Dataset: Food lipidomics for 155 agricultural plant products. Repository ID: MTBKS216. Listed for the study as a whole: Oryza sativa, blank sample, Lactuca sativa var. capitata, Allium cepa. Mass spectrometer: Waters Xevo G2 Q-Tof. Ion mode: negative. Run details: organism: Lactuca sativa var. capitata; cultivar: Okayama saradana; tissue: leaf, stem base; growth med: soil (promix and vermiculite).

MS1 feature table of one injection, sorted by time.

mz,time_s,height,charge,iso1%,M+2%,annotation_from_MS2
109.044,6,7.2e2,-,-,-,
178.843,7,1.0e3,-,-,-,
219.844,8,8.4e2,-,-,-,
339.051,15,1.3e3,-,-,-,
113.025,15,7.3e2,-,-,-,
581.169,15,1.8e3,1,36,-,
128.959,15,1.1e3,-,-,-,
179.056,16,1.2e3,-,-,-,
341.110,16,4.0e3,1,12,7,
409.131,16,1.6e3,-,-,-,
158.979,16,7.7e2,-,-,-,
257.083,16,2.5e3,-,-,-,
145.014,16,8.2e2,-,-,-,
161.047,17,7.0e2,-,-,-,
112.988,17,2.7e3,-,-,-,
447.102,17,1.1e3,-,-,-,
193.051,18,1.4e3,-,-,-,
347.024,18,1.2e3,-,-,-,
175.028,18,8.9e2,-,-,-,
219.052,18,7.3e2,-,-,-,
173.010,18,1.0e4,1,9,-,
142.999,18,6.1e3,1,6,-,
167.036,18,9.0e2,-,-,-,
111.008,18,8.2e2,-,-,-,
137.025,19,4.5e3,1,10,4,
339.056,19,2.0e3,1,20,-,
425.091,19,9.1e2,-,-,-,
439.110,20,9.4e2,-,-,-,
423.073,20,1.8e3,-,-,-,
167.034,20,9.4e2,-,-,-,
176.843,22,9.0e2,-,-,-,
571.220,24,1.0e3,1,37,-,
132.869,24,7.6e2,-,-,-,
146.938,24,9.2e2,-,-,-,
190.930,24,7.7e2,-,-,-,
180.926,25,9.4e2,-,-,-,
182.922,25,8.8e2,-,-,-,
134.865,26,8.8e2,-,-,-,
213.149,27,2.1e3,-,-,-,
178.842,30,1.4e3,-,-,-,
210.949,31,7.3e2,-,-,-,
210.952,40,7.1e2,-,-,-,
219.845,40,7.0e2,-,-,-,
176.843,42,9.6e2,-,-,-,
219.843,47,7.6e2,-,-,-,
219.847,54,7.1e2,-,-,-,
176.844,61,1.1e3,-,-,-,
178.845,73,1.2e3,-,-,-,
219.845,74,1.1e3,-,-,-,
721.364,74,8.1e2,1,52,25,
180.840,75,1.0e3,-,-,-,
219.844,78,8.1e2,-,-,-,
721.371,79,8.1e2,-,-,-,
176.845,81,9.3e2,-,-,-,
176.843,83,1.1e3,-,-,-,
221.843,86,8.4e2,-,-,-,
257.176,89,7.3e3,1,15,-,
549.285,91,1.1e3,-,-,-,
560.321,91,1.0e3,-,-,-,
513.309,91,9.4e2,-,-,-,
325.182,92,8.8e2,-,-,-,
549.280,96,1.3e3,-,-,-,
559.312,96,3.4e3,1,32,14,
513.303,96,1.2e3,-,-,-,
576.311,96,7.3e2,-,-,-,
219.847,101,9.9e2,-,-,-,
219.847,103,9.0e2,-,-,-,
476.278,103,1.2e3,-,-,-,
432.034,104,3.4e3,-,-,-,
492.041,104,9.6e2,-,-,-,
668.254,105,5.5e3,-,-,-,
178.842,105,2.6e3,-,-,-,
869.507,105,2.3e3,1,71,-,
271.191,106,6.9e5,1,17,2,C15H27O4-
199.170,106,7.0e4,1,14,-,
543.389,106,8.8e3,1,34,-,
565.370,106,6.0e3,1,37,-,
670.252,106,4.2e3,1,35,-,
626.315,106,3.5e3,1,46,-,
935.531,106,2.9e3,-,-,-,
904.473,106,2.6e3,1,55,61,
853.533,106,1.6e3,1,47,-,
176.843,106,1.4e3,-,-,-,
872.519,106,8.3e2,-,-,-,
837.562,106,7.2e2,-,-,-,
485.282,108,4.7e4,1,35,-,
434.030,108,3.8e3,-,-,-,
436.028,108,1.4e3,-,-,-,
390.090,108,9.1e2,-,-,-,
494.041,109,1.1e3,-,-,-,
219.847,112,1.0e3,-,-,-,
219.844,115,8.3e2,-,-,-,
180.839,115,7.8e2,-,-,-,
178.841,116,1.4e3,-,-,-,
285.207,122,6.5e4,1,17,-,C16H29O4-
199.170,122,6.7e3,1,19,-,
103.041,122,3.5e3,-,-,-,
448.045,122,1.6e3,-,-,-,
593.405,122,1.3e3,-,-,-,
219.846,122,8.9e2,-,-,-,
